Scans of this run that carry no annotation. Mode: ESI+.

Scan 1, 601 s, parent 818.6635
692.658	100
693.659	50
184.074	18
298.275	12
694.663	11
280.265	6
674.647	6
148.998	5
262.256	4
263.241	4

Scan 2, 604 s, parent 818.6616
692.658	100
693.661	48
184.073	13
694.665	11
298.273	11
280.263	8
262.252	5
674.652	5
299.278	4
185.077	4

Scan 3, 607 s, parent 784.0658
184.073	100
563.374	24
659.596	23
447.296	21
505.335	19
117.091	19
657.586	18
621.416	16
389.251	15
679.466	12

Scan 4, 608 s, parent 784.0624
184.074	100
389.250	34
621.422	32
563.381	32
659.596	30
657.584	29
447.294	28
505.336	27
117.090	24
679.459	21

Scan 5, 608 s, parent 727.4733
727.472	100
599.502	13
601.515	6
600.508	6
704.475	4
603.546	3
704.986	3
183.045	3
87.044	3
602.523	3

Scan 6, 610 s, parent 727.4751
727.471	100
599.506	21
601.521	13
704.469	7
600.506	7
704.972	7
87.044	7
148.997	6
183.040	5
603.532	4

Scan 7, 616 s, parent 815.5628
815.563	100
692.657	36
184.074	30
686.615	14
693.663	13
298.274	6
685.614	6
687.620	5
280.264	3
263.238	3

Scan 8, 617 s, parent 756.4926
756.496	100
184.075	5
629.540	4
335.150	3
734.000	3
631.569	3
313.275	3
373.279	3
573.504	3

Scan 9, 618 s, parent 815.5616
815.561	100
692.657	14
184.074	9
686.619	6
685.613	5
693.660	5
687.615	2
447.296	2
389.252	2
621.419	2

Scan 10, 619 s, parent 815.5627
815.561	100
692.657	7
184.073	6
686.622	3
693.664	2
685.614	2
505.337	2
447.291	2
679.462	2
621.419	2

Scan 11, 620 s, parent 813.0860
685.613	100
686.619	59
184.074	51
505.335	29
692.659	28
679.461	19
447.294	18
687.624	17
563.380	15
621.417	14

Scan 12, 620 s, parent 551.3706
551.372	100
549.353	7
174.067	5
249.062	5
232.115	5

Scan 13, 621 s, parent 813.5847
685.616	100
686.623	59
184.073	54
692.657	37
505.341	26
389.253	26
447.294	26
563.377	22
621.421	20
175.133	20

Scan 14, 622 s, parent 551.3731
551.369	100
296.262	7
282.277	6
549.335	4

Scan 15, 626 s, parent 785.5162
785.516	100
184.074	31
657.587	13
659.591	11
658.583	5
664.629	5
591.365	5
762.513	5
660.602	4
662.617	4

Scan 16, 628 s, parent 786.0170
786.015	100
184.075	16
657.585	8
659.596	7
660.596	7
762.515	6
763.022	4
87.045	3
664.631	3
658.591	3

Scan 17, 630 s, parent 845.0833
845.085	100
841.650	3
563.376	2
843.567	2
621.427	2
447.295	2
737.503	2
715.642	2
679.462	2
505.339	2

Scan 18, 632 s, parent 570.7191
570.718	100
563.378	5
447.293	3

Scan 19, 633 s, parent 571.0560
571.052	100
117.092	2
209.035	2
564.384	2
447.299	2
505.337	2

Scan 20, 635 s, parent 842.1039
563.377	100
447.293	76
621.420	76
679.461	72
186.126	68
505.336	61
389.254	56
714.635	48
737.509	47
175.135	39

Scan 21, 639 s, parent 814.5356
814.534	100
685.614	33
686.617	18
692.656	12
184.072	7
687.621	5
335.263	3
425.402	3
693.656	3
649.415	3

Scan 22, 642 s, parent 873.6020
873.603	100
621.420	3
389.253	3
685.610	3
447.291	2
186.122	2
679.462	2
117.090	2
175.134	2
622.418	1

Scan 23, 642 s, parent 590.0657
590.066	100
587.550	6
588.558	6
310.317	4

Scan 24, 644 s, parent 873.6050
873.602	100
679.463	2
447.293	2
505.335	2
621.420	2
737.498	2
563.382	2
389.254	1
175.133	1
157.118	1

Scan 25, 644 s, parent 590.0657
590.065	100
447.300	3
587.549	3
310.310	2
563.376	2
496.329	1
155.081	1
380.244	1
331.201	1
438.285	1

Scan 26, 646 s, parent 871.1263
621.420	100
563.379	90
679.458	80
447.292	80
389.254	79
505.337	76
737.503	71
117.089	56
186.124	52
175.134	38

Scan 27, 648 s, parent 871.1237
563.375	100
447.291	98
737.506	90
186.122	87
505.336	81
621.418	71
795.544	66
679.465	65
389.253	59
175.133	57

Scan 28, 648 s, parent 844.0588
844.058	100
840.643	6
714.638	4
820.560	3
707.447	3
649.414	3
475.292	2
200.121	2
821.065	2
841.641	2

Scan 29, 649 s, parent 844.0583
844.057	100
840.642	7
841.644	5
714.632	3
475.292	3
591.375	3
820.553	3
533.330	3
417.249	2
649.407	2

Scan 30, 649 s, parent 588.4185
558.017	100
447.297	32
585.070	29
409.270	29
559.018	27
155.077	25
438.786	24
310.313	22
331.207	22

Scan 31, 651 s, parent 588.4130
558.016	100
586.044	52
174.071	26

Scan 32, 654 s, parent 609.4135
609.414	100
308.294	6
282.283	6
299.308	5
438.296	4
283.283	4

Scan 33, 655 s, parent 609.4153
609.412	100
505.333	4
607.528	3
447.290	3
282.281	3
389.250	2
496.332	2
563.371	2
438.292	2
467.311	2

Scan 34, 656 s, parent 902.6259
902.624	100
621.415	3
737.501	2
505.334	2
679.466	2
563.377	2
186.123	2
447.301	2
117.092	2
853.579	2

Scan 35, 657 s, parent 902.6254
902.624	100
679.458	2
447.296	2
621.421	2
563.376	2
737.498	2
186.125	2
853.589	2
505.336	2
795.538	2

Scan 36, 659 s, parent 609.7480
609.747	100
505.333	3
447.295	2
563.378	2
438.291	1
467.308	1
389.256	1
371.244	1
313.197	1
232.116	1

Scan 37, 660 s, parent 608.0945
447.290	100
563.376	76
505.334	70
389.252	57
467.311	55
117.088	45
371.241	45
409.263	44
438.287	44
380.749	40

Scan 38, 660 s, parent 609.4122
609.414	100
447.295	2
438.287	1
505.336	1
380.249	1
607.526	1
389.258	1
563.377	1
331.211	1
371.236	1

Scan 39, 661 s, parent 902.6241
902.625	100
447.294	2
621.418	2
505.336	2
679.461	2
389.251	2
563.374	2
737.506	2
186.124	1
795.541	1

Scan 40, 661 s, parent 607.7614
409.265	100
447.295	92
563.379	79
505.335	73
380.251	63
438.289	63
467.308	46
389.254	44
448.305	44
605.428	41

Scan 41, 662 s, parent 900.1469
737.503	100
563.382	85
621.424	69
186.125	68
447.295	64
505.337	58
389.250	57
795.547	56
679.461	56
175.135	55

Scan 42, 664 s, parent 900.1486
563.382	100
679.457	98
621.424	93
795.549	93
505.333	90
186.122	75
737.501	71
389.248	69
738.508	60
175.133	55

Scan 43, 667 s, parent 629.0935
629.096	100
447.298	3
621.426	3
313.199	3
585.533	3
513.260	2

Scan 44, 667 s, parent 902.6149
902.614	100
823.546	4
87.044	3
157.122	3
765.487	3
707.457	3
591.383	2
679.462	2
475.289	2
815.047	2

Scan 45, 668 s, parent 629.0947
629.094	100
389.248	3
447.297	2
626.311	2
409.263	2
563.375	2
621.416	2
467.813	2
505.335	1
124.085	1

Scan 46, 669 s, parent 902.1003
902.101	100
649.417	3
707.460	2
99.080	2
417.248	2
824.554	2
765.487	2
899.122	2
475.290	2
881.590	2

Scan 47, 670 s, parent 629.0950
629.094	100
389.256	2
621.427	2
409.267	2
447.291	2
505.342	2
438.287	2
563.383	2
467.307	1
351.227	1

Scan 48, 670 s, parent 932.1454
932.145	100
186.125	3
621.425	3
679.461	2
853.587	2
930.632	2
563.378	2
447.295	2
737.497	2
117.090	2

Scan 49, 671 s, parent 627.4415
624.033	100
624.382	31
621.419	19
389.253	18
447.291	18
625.038	18
380.252	16
505.335	14
351.224	14
409.271	13

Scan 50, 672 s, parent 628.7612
628.760	100
389.252	2
467.307	2
447.294	2
563.377	2
505.335	2
621.418	2
496.329	1
438.291	1
409.268	1

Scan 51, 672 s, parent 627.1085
624.033	100
447.291	21
505.336	18
380.248	17
621.419	16
409.271	15
467.314	14
389.251	13
563.380	13
625.034	13

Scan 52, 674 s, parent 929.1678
621.423	100
737.508	76
447.295	67
505.332	62
679.466	59
563.375	56
117.091	50
175.133	49
389.248	47
795.554	39

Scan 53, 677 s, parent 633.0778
629.764	100
629.430	89
630.098	47
630.432	15
629.099	7
630.766	5
628.757	4
629.555	3
631.400	3
209.014	3

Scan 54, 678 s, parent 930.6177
930.619	100
447.292	5
679.462	5
621.423	5
215.145	5
795.544	4
928.639	4
765.487	4
175.129	4
117.090	4

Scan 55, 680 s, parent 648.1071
648.107	100
331.207	3
505.330	3

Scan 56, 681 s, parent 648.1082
648.107	100
621.415	3
496.327	2
389.248	2
409.772	2
447.300	2
496.836	2
371.235	2

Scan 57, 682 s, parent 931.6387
931.636	100
200.121	3
591.374	3
475.292	3
417.250	3
928.650	2
929.143	2
533.353	2
765.503	2
649.416	2

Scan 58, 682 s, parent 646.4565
380.247	100
389.248	90
409.267	79
496.829	79
438.793	77
563.371	68
438.289	67
447.300	56
561.361	54
621.425	49

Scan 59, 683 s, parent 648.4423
648.443	100
447.298	3
438.293	2
389.259	2
467.311	1
621.425	1
351.230	1
563.377	1
458.311	1
409.263	1

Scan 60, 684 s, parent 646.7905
389.252	100
409.268	87
621.424	80
496.325	76
505.341	73
563.382	66
438.290	63
380.244	61
447.294	56
331.208	45

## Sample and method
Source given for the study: food metagenome
Mass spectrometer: maXis
Method: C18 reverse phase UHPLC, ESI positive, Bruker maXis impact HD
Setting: solid material, frozen
Extract: ethanol-water (19:1)
Food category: food_source_plant
Material: Miso_fermented_soybean_paste
Dataset: GFOP - Food - Beverage - Data set 1
